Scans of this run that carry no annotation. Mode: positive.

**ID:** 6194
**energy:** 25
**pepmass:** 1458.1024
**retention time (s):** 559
质荷比,相对强度
86.0968,215
87.1004,11
104.1070,16
125.0000,11
146.9815,206
184.0730,999
185.0758,20
198.0887,94
213.7952,28
450.2971,15
478.3289,23
542.4896,300
543.3998,11
543.4932,242
549.4885,54
550.4907,26
571.4682,122
572.4712,85
666.4814,379
667.4854,316
695.4592,122
696.4637,93
706.4057,12
706.5352,77
725.5547,365
726.5583,359
726.7055,15
728.5135,11
732.5507,11
752.5617,58
754.5333,253
755.5375,270
756.5450,13
1458.1033,98

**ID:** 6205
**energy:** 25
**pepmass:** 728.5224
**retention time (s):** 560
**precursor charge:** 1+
质荷比,相对强度
86.0968,97
124.9995,16
146.9815,263
184.0729,999
523.4710,99
545.4522,161
669.4445,131
728.5223,162

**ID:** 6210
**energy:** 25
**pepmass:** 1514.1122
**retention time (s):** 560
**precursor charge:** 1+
质荷比,相对强度
86.0968,40
104.1072,15
124.9998,13
184.0728,999
198.0885,22
732.5524,109
782.5675,106
1514.1134,30

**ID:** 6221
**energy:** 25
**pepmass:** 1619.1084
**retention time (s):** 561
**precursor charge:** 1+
质荷比,相对强度
86.0968,24
124.9998,11
184.0728,999
732.5523,198

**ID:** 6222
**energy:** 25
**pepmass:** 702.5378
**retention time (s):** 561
质荷比,相对强度
86.0968,33
124.9998,14
184.0729,999
561.4868,71
702.5418,37

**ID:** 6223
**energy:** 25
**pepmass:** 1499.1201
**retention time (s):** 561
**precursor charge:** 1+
质荷比,相对强度
86.0968,38
104.1072,14
124.9998,14
184.0729,999
185.0765,67
198.0886,21
732.5529,43
733.5561,38
766.5728,68
767.5765,77
1499.1216,26

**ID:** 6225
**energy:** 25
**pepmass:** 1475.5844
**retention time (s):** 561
质荷比,相对强度
86.0968,101
104.1072,23
124.9998,14
184.0729,999
185.0764,27
198.0886,116
450.2975,17
476.3129,140
477.3163,25
478.3285,67
479.3326,11
504.3445,33
549.4874,28
695.4588,11
732.5525,109
733.5562,13
742.5699,10
743.5671,13
744.5527,95
746.5687,17
754.5261,38
755.5287,16
981.6916,12
1109.3187,23
1109.8116,44
1110.2971,17
1475.5743,59

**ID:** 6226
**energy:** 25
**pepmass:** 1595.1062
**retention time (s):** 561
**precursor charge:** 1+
质荷比,相对强度
86.0968,22
184.0729,999
185.0762,11
732.5525,223
733.5544,11

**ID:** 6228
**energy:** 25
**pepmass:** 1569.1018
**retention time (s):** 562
质荷比,相对强度
86.0968,28
124.9997,13
184.0728,999
185.0764,82
186.0773,20
732.5521,118
733.5555,85
734.5610,12
835.5989,11
836.6032,11

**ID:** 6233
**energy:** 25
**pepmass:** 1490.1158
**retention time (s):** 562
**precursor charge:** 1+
质荷比,相对强度
86.0968,36
104.1072,11
124.9998,14
184.0728,999
198.0886,20
732.5524,115
758.5676,116
1490.1132,35

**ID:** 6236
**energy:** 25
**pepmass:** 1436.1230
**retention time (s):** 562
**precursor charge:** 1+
质荷比,相对强度
86.0968,30
104.1072,15
124.9998,13
184.0728,999
185.0764,68
198.0884,12
703.5717,25
704.5727,31
732.5525,47
733.5558,45
1436.1174,24

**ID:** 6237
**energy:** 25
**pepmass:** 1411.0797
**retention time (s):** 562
质荷比,相对强度
86.0968,30
104.1071,13
124.9999,11
184.0729,999
185.0764,71
198.0885,19
678.5422,85
679.5449,76
732.5527,46
733.5554,47
1411.0894,46

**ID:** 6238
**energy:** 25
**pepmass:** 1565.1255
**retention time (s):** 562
质荷比,相对强度
86.0968,38
104.1072,10
124.9997,14
184.0729,999
185.0765,63
198.0885,18
732.5526,61
733.5559,49
832.5833,51
833.5865,62
1565.1339,27

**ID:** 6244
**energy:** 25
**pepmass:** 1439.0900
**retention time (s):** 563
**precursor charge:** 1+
质荷比,相对强度
86.0968,32
104.1072,11
124.9998,12
184.0729,999
185.0765,74
198.0886,18
706.5369,64
707.5403,62
732.5527,62
733.5560,65
1439.0862,47

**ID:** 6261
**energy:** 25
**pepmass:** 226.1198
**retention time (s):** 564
质荷比,相对强度
86.0968,72
124.9998,54
184.0729,999
226.1199,568

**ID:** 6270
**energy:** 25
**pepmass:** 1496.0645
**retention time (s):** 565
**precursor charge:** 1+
质荷比,相对强度
86.0968,28
124.9998,12
184.0728,999
185.0764,14
732.5522,231

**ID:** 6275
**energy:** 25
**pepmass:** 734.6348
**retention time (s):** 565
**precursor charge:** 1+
质荷比,相对强度
86.0967,40
87.0999,11
124.9997,19
184.0728,999
185.0764,272
186.0774,117

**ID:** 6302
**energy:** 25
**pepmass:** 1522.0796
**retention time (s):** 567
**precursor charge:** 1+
质荷比,相对强度
86.0968,31
124.9997,14
184.0728,999
185.0764,12
732.5525,37
758.5674,179
790.5728,10

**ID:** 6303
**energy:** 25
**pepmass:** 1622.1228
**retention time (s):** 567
质荷比,相对强度
86.0967,25
124.9999,14
184.0729,999
185.0766,106
186.0775,26
385.2735,12
732.5552,26
733.5554,44
734.5596,34
735.5611,17
758.5675,59
759.5718,51

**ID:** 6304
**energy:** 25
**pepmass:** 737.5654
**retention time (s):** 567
质荷比,相对强度
86.0968,59
87.1000,20
104.1070,11
124.9996,22
127.0041,14
162.9552,25
184.0729,999
185.0764,542
186.0774,744
187.0807,258
188.0821,86
189.0850,10
552.5061,57
737.5695,113

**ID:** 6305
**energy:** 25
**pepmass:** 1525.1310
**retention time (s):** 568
质荷比,相对强度
86.0968,40
104.1073,12
124.9998,15
184.0728,999
185.0765,97
186.0775,18
198.0886,17
577.5176,15
578.5214,11
623.5020,16
732.5525,24
733.5557,24
758.5684,22
759.5710,34
760.5741,23
766.5751,16
767.5773,15
792.5882,35
793.5920,39
1525.1404,20

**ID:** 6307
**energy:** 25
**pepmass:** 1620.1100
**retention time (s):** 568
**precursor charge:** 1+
质荷比,相对强度
86.0967,24
184.0729,999
185.0765,76
186.0771,10
732.5525,127
733.5559,105

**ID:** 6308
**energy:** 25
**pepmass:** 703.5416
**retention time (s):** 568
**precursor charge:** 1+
质荷比,相对强度
86.0968,36
124.9999,17
184.0729,999
185.0763,10

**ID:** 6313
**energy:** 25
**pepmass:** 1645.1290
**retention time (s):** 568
质荷比,相对强度
86.0967,25
125.0001,10
184.0729,999
185.0766,12
732.5518,20
758.5677,188
782.5656,15

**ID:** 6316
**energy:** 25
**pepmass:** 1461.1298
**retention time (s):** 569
质荷比,相对强度
86.0968,30
104.1071,16
124.9997,11
184.0728,999
185.0764,16
198.0885,14
702.5421,10
703.5685,38
732.5518,20
758.5674,65
759.5707,13
1461.1240,26

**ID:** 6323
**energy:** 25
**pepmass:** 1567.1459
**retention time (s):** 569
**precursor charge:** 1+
质荷比,相对强度
86.0968,36
104.1072,11
124.9998,14
184.0728,999
185.0765,63
198.0886,21
758.5680,62
759.5715,55
808.5838,56
809.5868,61
1567.1476,30

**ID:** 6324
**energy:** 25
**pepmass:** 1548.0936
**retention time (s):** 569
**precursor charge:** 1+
质荷比,相对强度
86.0968,31
124.9998,13
184.0729,999
185.0765,17
758.5677,181
783.5712,14
790.5732,13

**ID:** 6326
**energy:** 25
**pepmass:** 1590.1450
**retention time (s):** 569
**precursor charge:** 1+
质荷比,相对强度
86.0968,42
104.1072,11
124.9998,16
184.0729,999
198.0886,19
758.5676,12
782.5677,90
808.5836,90
832.5825,13
1590.1453,20

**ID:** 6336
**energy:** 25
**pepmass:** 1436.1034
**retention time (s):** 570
质荷比,相对强度
86.0968,31
104.1072,14
124.9998,11
184.0728,999
185.0764,31
198.0883,17
703.5707,13
704.5591,88
732.5521,65
733.5552,23
1436.1072,35

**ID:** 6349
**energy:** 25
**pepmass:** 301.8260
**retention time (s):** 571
质荷比,相对强度
114.8740,402
240.2314,438
249.1831,445
267.1942,999
285.2058,452
287.1550,426

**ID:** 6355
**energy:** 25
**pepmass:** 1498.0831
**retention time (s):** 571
质荷比,相对强度
86.0968,32
124.9998,13
184.0728,999
185.0765,47
186.0772,12
198.0881,12
732.5529,51
733.5554,44
734.5582,26
740.5576,35
758.5665,49
766.5765,29

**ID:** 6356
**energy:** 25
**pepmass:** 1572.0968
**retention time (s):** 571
质荷比,相对强度
86.0968,43
124.9997,13
146.9815,27
184.0729,999
185.0765,28
186.0772,16
198.0888,11
597.4845,18
598.4880,18
721.4758,12
722.4783,15
780.5508,24
781.5537,35
782.5658,129
790.5726,32
808.5833,61

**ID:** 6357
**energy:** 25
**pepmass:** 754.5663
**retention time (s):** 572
质荷比,相对强度
86.0967,142
124.9997,15
146.9814,383
184.0728,999
439.2216,18
549.4866,135
571.4683,368
695.4607,227

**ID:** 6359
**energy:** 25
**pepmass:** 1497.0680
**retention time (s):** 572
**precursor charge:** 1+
质荷比,相对强度
86.0968,32
124.9997,11
184.0728,999
185.0764,77
186.0774,14
732.5519,108
733.5551,111

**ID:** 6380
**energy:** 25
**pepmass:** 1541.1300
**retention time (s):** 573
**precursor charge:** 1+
质荷比,相对强度
86.0968,38
104.1072,10
124.9998,15
184.0728,999
185.0764,65
198.0886,20
732.5526,50
733.5558,46
758.5676,14
759.5714,15
782.5674,15
783.5710,16
808.5835,45
809.5864,51
1541.1306,30

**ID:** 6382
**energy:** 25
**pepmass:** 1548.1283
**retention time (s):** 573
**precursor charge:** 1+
质荷比,相对强度
86.0968,35
124.9998,14
184.0729,999
198.0886,17
758.5678,129
790.5731,98
1548.1349,19

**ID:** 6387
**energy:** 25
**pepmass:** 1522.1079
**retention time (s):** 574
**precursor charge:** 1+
质荷比,相对强度
86.0968,35
124.9997,14
184.0728,999
198.0885,17
732.5523,127
790.5725,102
1522.1187,22

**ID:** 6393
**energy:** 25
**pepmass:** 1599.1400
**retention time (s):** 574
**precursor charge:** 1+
质荷比,相对强度
86.0967,38
104.1071,10
124.9997,15
184.0728,999
185.0764,60
198.0885,17
790.5723,58
791.5759,59
808.5832,75
809.5862,73
1599.1510,18

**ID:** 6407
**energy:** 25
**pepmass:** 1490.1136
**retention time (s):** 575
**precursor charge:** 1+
质荷比,相对强度
86.0967,33
104.1071,11
124.9997,13
184.0727,999
198.0886,19
732.5522,127
758.5672,128
1490.1128,42

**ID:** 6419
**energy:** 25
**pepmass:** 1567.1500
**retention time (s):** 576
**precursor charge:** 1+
质荷比,相对强度
86.0968,38
104.1072,11
124.9998,14
184.0728,999
185.0764,62
198.0884,19
732.5529,12
733.5566,10
758.5677,52
759.5710,46
808.5832,45
809.5864,50
835.6027,12
1567.1483,27

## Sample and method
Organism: Homo sapiens
Mass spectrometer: ABI Sciex 6600 TripleTOF
Strain: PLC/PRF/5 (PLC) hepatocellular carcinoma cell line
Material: Cultured cells
Genotype: wild type
Sample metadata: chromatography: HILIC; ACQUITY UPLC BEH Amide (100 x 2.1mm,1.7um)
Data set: A Mammalian Conserved Circular RNA CircLARP2 Regulates Hepatocellular Carcinoma Metastasis and Lipid Metabolism (Part 1)
